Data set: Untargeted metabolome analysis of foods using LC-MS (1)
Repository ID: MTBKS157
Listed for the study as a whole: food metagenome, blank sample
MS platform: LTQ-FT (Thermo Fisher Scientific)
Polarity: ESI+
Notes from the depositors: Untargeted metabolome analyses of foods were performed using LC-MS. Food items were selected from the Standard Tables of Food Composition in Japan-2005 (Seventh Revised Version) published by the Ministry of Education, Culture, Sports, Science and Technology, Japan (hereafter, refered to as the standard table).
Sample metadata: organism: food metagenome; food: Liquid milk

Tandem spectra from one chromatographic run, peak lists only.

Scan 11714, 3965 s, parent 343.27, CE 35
strong (>30%): 325.313
weak (<5%): 247.263

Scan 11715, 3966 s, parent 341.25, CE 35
strong (>30%): 323.269 157.191 159.023 299.346
medium (5-30%): 267.060

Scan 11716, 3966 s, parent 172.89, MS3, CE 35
strong (>30%): 116.875 115.037

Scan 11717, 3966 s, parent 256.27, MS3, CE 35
strong (>30%): 87.911
medium (5-30%): 189.809

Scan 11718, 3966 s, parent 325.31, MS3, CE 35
strong (>30%): 247.202 307.214 133.056 168.861
medium (5-30%): 123.106 297.412 141.160 255.589 135.133 165.167

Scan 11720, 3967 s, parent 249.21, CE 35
strong (>30%): 172.946
medium (5-30%): 230.897 116.969 174.914
weak (<5%): 221.057 231.833 191.201 154.812

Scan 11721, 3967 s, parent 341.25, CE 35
strong (>30%): 323.333
medium (5-30%): 247.180
weak (<5%): 299.097 205.114

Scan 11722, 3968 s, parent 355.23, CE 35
strong (>30%): 337.345
medium (5-30%): 313.208 313.891 255.123 203.095 243.262
weak (<5%): 185.105 219.883 199.003 319.337

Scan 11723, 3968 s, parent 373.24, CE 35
strong (>30%): 355.364 279.349
medium (5-30%): 356.416 332.176 283.079 309.143 336.945 239.085 169.840
weak (<5%): 261.133

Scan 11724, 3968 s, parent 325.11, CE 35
strong (>30%): 269.228 268.143
medium (5-30%): 307.009 288.883
weak (<5%): 270.953

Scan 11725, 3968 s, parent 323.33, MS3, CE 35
strong (>30%): 305.414 247.315 249.235 287.338 245.215
medium (5-30%): 196.939 197.633 177.047 307.357 279.135

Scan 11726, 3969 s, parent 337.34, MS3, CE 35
strong (>30%): 319.299 173.059 213.192 166.982 283.209 183.278 301.271
medium (5-30%): 203.250 255.410 172.384

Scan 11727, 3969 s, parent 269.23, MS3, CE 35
strong (>30%): 213.096
medium (5-30%): 212.043
weak (<5%): 253.131

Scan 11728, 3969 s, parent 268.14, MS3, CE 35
strong (>30%): 212.132

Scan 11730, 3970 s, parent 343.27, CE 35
strong (>30%): 325.200
medium (5-30%): 334.022

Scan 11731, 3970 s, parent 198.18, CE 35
strong (>30%): 82.961 113.957 100.115
medium (5-30%): 181.032 125.149 112.025 93.094 109.058 180.044
weak (<5%): 110.970

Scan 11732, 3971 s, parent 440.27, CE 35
strong (>30%): 422.900 430.754 309.006
medium (5-30%): 404.447 159.197 297.347 379.815 269.242 195.158 366.420

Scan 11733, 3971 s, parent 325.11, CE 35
strong (>30%): 269.167 268.148
medium (5-30%): 307.352 288.811 213.104 267.110
weak (<5%): 223.036 212.102

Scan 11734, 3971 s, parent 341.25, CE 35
strong (>30%): 323.331
medium (5-30%): 247.156 267.327
weak (<5%): 203.225 225.097 213.108

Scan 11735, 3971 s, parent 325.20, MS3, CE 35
strong (>30%): 307.210
medium (5-30%): 142.948 155.150 175.265 184.944 225.087 183.197 247.451 135.208 162.810

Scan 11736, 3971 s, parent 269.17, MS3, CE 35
strong (>30%): 213.107 212.088
medium (5-30%): 253.128

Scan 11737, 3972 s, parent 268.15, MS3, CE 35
strong (>30%): 212.171
weak (<5%): 252.060

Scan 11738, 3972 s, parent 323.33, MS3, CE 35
strong (>30%): 305.300 247.065
medium (5-30%): 295.339 261.491 107.185 253.204 281.425 195.162 279.310 169.240

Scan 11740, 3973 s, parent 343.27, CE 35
strong (>30%): 325.269
weak (<5%): 203.151

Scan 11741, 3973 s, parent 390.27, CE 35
strong (>30%): 341.266 355.155
medium (5-30%): 373.064 372.117 323.163 348.729 205.143 337.305 359.367
weak (<5%): 256.828

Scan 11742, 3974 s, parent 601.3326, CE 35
strong (>30%): 557.064 533.592 525.363 511.315 464.362 544.001 584.005 586.618 436.734 251.185

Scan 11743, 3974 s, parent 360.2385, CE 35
strong (>30%): 342.081 324.996 289.280 343.055
medium (5-30%): 329.185 167.176 207.258 248.862 274.185 251.289

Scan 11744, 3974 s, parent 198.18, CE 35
strong (>30%): 96.989 82.872 181.100 106.898 121.077 134.952 124.058 157.062 110.967 114.083

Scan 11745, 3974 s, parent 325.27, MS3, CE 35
strong (>30%): 307.233 93.479 247.352 169.208 94.907
medium (5-30%): 182.941 187.120 122.592

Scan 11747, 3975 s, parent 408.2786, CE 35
strong (>30%): 390.389 258.899 231.913
medium (5-30%): 362.297 355.757 179.041

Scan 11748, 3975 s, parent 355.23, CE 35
strong (>30%): 337.366
medium (5-30%): 313.808 189.192
weak (<5%): 283.097 300.953 178.131 253.001 295.346

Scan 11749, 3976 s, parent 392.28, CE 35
strong (>30%): 149.131 343.381 175.225
medium (5-30%): 341.218 255.163 150.074 139.021 360.980 342.075 259.940

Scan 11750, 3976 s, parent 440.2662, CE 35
strong (>30%): 422.119 353.325 394.294 229.063 289.151 404.804 350.330 284.021 204.996 387.198

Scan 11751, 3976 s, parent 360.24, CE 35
strong (>30%): 342.395 324.860 310.978 343.062
medium (5-30%): 289.291 253.178 315.362 249.237 329.193 271.217

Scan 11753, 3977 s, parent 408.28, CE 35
strong (>30%): 390.342 156.964
medium (5-30%): 355.197 391.309 196.990 372.044 345.187 372.999 387.095 367.119

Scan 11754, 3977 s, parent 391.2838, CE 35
strong (>30%): 148.985 374.234 141.130 375.218 305.754 339.145 280.094
medium (5-30%): 240.814 343.090 167.969

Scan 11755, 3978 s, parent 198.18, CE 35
strong (>30%): 82.988 96.985 111.076 128.080 180.005 120.966
medium (5-30%): 107.054 99.924 96.061 125.112

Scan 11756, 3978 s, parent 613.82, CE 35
strong (>30%): 595.708 395.659 594.954 411.294 336.195
medium (5-30%): 525.152

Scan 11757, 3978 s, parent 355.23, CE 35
strong (>30%): 337.288
medium (5-30%): 313.781 319.239
weak (<5%): 146.942 193.182 261.304 327.191

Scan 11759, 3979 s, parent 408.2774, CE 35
strong (>30%): 390.436 355.141
medium (5-30%): 223.086 386.199 324.787 182.998 371.998 168.889 373.227 358.996

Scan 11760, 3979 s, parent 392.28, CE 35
strong (>30%): 148.890 137.092 356.753 280.180
medium (5-30%): 375.072 149.847 351.197 261.241 343.142 156.930

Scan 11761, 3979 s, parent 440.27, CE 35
strong (>30%): 421.993 125.102 355.189 430.149 245.196
medium (5-30%): 423.270 353.097 238.891 365.372 409.477

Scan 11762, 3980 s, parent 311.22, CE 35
strong (>30%): 292.769 251.219 275.337 195.178 253.078 267.163 168.933 237.025
medium (5-30%): 295.207 227.238

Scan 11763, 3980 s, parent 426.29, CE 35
strong (>30%): 408.407 174.847 203.171 390.661 321.062 286.045 353.391
medium (5-30%): 367.145 156.906

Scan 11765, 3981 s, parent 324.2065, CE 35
strong (>30%): 268.224

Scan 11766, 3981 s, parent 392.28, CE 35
strong (>30%): 357.188 309.364 374.128 342.841 278.879 335.178 149.072
medium (5-30%): 260.752 167.030

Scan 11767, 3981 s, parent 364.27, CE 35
strong (>30%): 305.149 347.215 354.916 346.292
medium (5-30%): 328.300 322.232 307.197 202.949
weak (<5%): 274.968 185.093

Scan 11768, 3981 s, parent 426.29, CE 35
strong (>30%): 304.233 362.259 224.902 373.139 375.214 409.242 367.966 391.039 228.175 363.191

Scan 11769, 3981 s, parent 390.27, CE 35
strong (>30%): 341.294 355.103 372.903
medium (5-30%): 359.185 371.266 283.154 137.122 323.162 314.025 169.190

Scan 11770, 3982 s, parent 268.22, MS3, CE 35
strong (>30%): 212.099
medium (5-30%): 252.185

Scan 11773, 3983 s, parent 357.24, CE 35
strong (>30%): 339.324
medium (5-30%): 321.283

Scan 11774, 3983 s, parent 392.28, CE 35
strong (>30%): 279.983 148.948 278.846 149.928 374.254 332.659 260.233
medium (5-30%): 375.250 357.144 351.393

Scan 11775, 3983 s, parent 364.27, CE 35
strong (>30%): 329.345 347.184 305.197 113.062 210.862
medium (5-30%): 205.103 110.906 143.097 346.103

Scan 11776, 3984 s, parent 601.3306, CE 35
strong (>30%): 482.604 397.264

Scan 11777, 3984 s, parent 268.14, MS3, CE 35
strong (>30%): 212.102
weak (<5%): 252.036

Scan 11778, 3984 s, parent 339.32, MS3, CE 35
strong (>30%): 321.369
medium (5-30%): 269.358 187.223 311.158 206.879
weak (<5%): 293.216 215.218 189.156

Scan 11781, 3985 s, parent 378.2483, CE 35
strong (>30%): 360.138 361.029 209.147 288.719 155.165
medium (5-30%): 165.067 307.205 304.328 341.819 329.098

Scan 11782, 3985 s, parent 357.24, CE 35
strong (>30%): 339.228
medium (5-30%): 321.246
weak (<5%): 316.043

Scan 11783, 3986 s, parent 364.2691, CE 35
strong (>30%): 346.399 305.255
medium (5-30%): 329.014 347.363 202.882 139.045 245.076 217.865 349.343 335.323

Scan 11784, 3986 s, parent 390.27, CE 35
strong (>30%): 355.115 341.264 373.067
medium (5-30%): 372.297 359.057 209.256 276.140 213.012
weak (<5%): 305.111 267.172

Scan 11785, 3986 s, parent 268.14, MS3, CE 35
strong (>30%): 212.067
medium (5-30%): 252.123

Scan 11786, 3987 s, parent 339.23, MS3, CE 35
strong (>30%): 321.264
medium (5-30%): 243.063 241.282 163.220 251.248
weak (<5%): 245.233 279.443 203.238

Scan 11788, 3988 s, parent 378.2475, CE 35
strong (>30%): 342.338 331.330 360.048 236.944
medium (5-30%): 183.140 268.232 241.120 289.114 177.134 196.843

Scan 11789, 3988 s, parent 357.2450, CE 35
strong (>30%): 339.325
medium (5-30%): 321.351

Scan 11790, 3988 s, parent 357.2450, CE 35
strong (>30%): 341.373 285.315 323.221
medium (5-30%): 313.162

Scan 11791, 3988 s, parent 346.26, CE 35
strong (>30%): 275.153 316.303 223.118 133.070 127.035
medium (5-30%): 123.145

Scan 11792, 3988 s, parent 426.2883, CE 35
strong (>30%): 408.303 382.457
medium (5-30%): 423.784 158.928 178.024 398.167 355.301 255.217

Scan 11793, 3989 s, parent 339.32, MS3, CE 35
strong (>30%): 321.317
medium (5-30%): 215.039 213.277 170.920 161.140
weak (<5%): 303.446 233.182 256.950 123.216

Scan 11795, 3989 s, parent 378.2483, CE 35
strong (>30%): 361.106 176.898 360.241 342.661 166.997
medium (5-30%): 151.093 288.905 144.830 169.160 229.010

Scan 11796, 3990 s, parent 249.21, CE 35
strong (>30%): 172.894
medium (5-30%): 231.219 174.850
weak (<5%): 187.236 151.027

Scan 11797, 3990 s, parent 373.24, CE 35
strong (>30%): 355.145
medium (5-30%): 356.007 211.042 364.208 183.018 337.199 338.269 160.971 145.074 197.129

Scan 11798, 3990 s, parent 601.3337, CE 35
strong (>30%): 446.706 582.481 555.417 565.455 537.169 535.675 303.274 462.702 583.540
medium (5-30%): 480.241

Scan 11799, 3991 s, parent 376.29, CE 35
strong (>30%): 340.755 358.946 335.049 358.125 279.233 331.316 249.038 161.126
medium (5-30%): 324.760 259.928

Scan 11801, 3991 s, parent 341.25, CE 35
strong (>30%): 323.292
weak (<5%): 305.133 247.313 168.973

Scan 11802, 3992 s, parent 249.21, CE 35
strong (>30%): 172.992 114.929
medium (5-30%): 231.115 174.993 203.140
weak (<5%): 116.949 189.123

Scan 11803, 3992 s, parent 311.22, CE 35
strong (>30%): 293.218
medium (5-30%): 275.329 302.260
weak (<5%): 197.217 168.934 195.103 174.806 265.273 211.108

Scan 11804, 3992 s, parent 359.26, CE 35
strong (>30%): 341.297
medium (5-30%): 243.044 291.148
weak (<5%): 278.223 310.203 328.322 251.234

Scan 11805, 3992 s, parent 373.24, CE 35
strong (>30%): 355.356
medium (5-30%): 327.193 281.320 265.190 332.124 243.082 335.037 295.334 319.160
weak (<5%): 161.102

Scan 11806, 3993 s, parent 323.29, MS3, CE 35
strong (>30%): 213.336 245.536 253.233 277.085 157.155 186.914

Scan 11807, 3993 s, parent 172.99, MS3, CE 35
strong (>30%): 114.806 97.066 117.097

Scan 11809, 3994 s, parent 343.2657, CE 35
strong (>30%): 325.294

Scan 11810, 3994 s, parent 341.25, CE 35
strong (>30%): 323.259

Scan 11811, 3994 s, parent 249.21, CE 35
strong (>30%): 172.979
medium (5-30%): 114.869 174.994 231.117 116.923 100.918 222.209

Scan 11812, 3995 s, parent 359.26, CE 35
strong (>30%): 341.313
medium (5-30%): 310.338 323.353 251.284
weak (<5%): 225.058 328.224 315.190 342.232 296.178

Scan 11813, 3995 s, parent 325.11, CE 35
strong (>30%): 269.268 268.203
medium (5-30%): 307.303
weak (<5%): 280.204 288.963 316.084 279.011

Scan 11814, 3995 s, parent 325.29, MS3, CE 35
strong (>30%): 307.279
medium (5-30%): 225.226 239.272 142.923 247.260 137.057 209.147 243.179 296.908 227.081

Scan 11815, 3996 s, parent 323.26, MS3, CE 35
strong (>30%): 305.259 183.184
medium (5-30%): 245.109 195.206 281.336 147.101 191.198 286.970 169.271 171.068

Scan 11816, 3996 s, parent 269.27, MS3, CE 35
strong (>30%): 213.116 212.095
medium (5-30%): 252.961

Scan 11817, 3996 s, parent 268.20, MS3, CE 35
strong (>30%): 212.045 213.196
medium (5-30%): 197.191

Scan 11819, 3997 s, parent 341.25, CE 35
strong (>30%): 323.348
medium (5-30%): 191.052 205.174 271.149
weak (<5%): 183.152 167.017 149.065 122.933 281.152

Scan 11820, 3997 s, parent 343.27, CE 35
strong (>30%): 325.320

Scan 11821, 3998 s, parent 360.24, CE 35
strong (>30%): 342.304 325.151 289.139
medium (5-30%): 163.087 343.241 275.306 293.254 324.034 102.104 283.167

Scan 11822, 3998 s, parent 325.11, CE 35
strong (>30%): 269.245 268.175
medium (5-30%): 307.142 289.128
weak (<5%): 225.106

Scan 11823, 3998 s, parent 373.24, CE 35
strong (>30%): 355.177
medium (5-30%): 279.057 297.089 366.430
weak (<5%): 336.967 281.326 258.899 203.002 356.275

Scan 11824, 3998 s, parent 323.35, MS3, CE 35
strong (>30%): 305.421 153.050 155.244 250.948 223.111 295.127
medium (5-30%): 166.949

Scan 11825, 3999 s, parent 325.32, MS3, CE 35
strong (>30%): 307.277
medium (5-30%): 247.265 269.383 171.036 108.923 251.181 197.146 182.844 195.273 241.178

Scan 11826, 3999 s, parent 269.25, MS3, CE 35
strong (>30%): 213.141
medium (5-30%): 212.124
weak (<5%): 253.328

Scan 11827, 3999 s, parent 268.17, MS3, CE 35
strong (>30%): 212.126
medium (5-30%): 252.205 213.055 231.875

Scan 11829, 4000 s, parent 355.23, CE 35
strong (>30%): 337.321 313.796
medium (5-30%): 299.705 132.935 345.750 110.925 171.178 284.347 159.045 147.074

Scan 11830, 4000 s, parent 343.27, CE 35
strong (>30%): 325.288
medium (5-30%): 307.314

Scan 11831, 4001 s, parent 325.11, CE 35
strong (>30%): 269.247 268.224
medium (5-30%): 307.132 289.059
weak (<5%): 177.066 163.008 213.154 259.124 253.048

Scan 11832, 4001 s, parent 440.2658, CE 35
strong (>30%): 422.908 422.043 340.243 394.323 393.072 365.172
medium (5-30%): 354.140 339.357 295.205 420.956

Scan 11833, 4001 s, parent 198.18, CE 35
strong (>30%): 156.896 97.010 180.128 120.923 94.861 106.869 127.986
medium (5-30%): 135.138 110.958 82.991

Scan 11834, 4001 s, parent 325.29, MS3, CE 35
strong (>30%): 307.219
medium (5-30%): 247.115 181.022 269.211 110.880 211.058 186.794 148.898 131.084 191.187

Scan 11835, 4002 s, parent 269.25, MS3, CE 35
strong (>30%): 213.138 212.025
medium (5-30%): 253.299

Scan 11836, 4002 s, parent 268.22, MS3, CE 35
strong (>30%): 212.055
medium (5-30%): 213.045

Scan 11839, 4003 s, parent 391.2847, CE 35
strong (>30%): 148.925 280.073 150.050
medium (5-30%): 343.365 374.097 279.259 126.972 166.959 189.118 261.971

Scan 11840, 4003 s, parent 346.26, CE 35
strong (>30%): 290.025 149.096 297.251 210.892 305.028 275.250 328.131 218.266 193.953
medium (5-30%): 282.183

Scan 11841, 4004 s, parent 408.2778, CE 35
strong (>30%): 391.253 180.975 396.937 240.867 287.069 390.399
medium (5-30%): 225.899 361.901 317.954 344.930

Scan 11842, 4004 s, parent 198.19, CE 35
strong (>30%): 156.800 95.011 107.013 180.149 82.922
medium (5-30%): 97.095 108.905 128.043 81.020 68.983

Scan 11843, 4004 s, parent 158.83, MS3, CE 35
strong (>30%): 96.870
medium (5-30%): 114.851
weak (<5%): 100.899

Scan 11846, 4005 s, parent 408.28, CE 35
strong (>30%): 390.434 341.243 391.409 197.222
medium (5-30%): 351.240 345.420 318.759 367.003 373.265 315.859

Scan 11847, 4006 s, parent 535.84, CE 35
strong (>30%): 447.325 396.076 217.092 473.006 526.179 377.386 490.010 517.267 489.110 499.760

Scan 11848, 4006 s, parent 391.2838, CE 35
strong (>30%): 148.949 374.375 382.708
medium (5-30%): 183.089 343.126 357.192 279.142 280.071 384.464 346.183

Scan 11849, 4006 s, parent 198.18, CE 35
strong (>30%): 82.912 96.991 156.883 95.006 99.971 111.104 107.077 81.027 93.044 179.922

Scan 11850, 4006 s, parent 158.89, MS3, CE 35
strong (>30%): 96.915
medium (5-30%): 114.886

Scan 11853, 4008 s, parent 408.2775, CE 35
strong (>30%): 390.240 359.314 341.196 211.193 391.040
medium (5-30%): 213.000 320.978 337.408 187.035 354.391

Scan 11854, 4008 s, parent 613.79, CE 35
strong (>30%): 478.206 294.801 326.783 596.111 564.375 447.933
medium (5-30%): 586.182 493.279 415.109 430.887
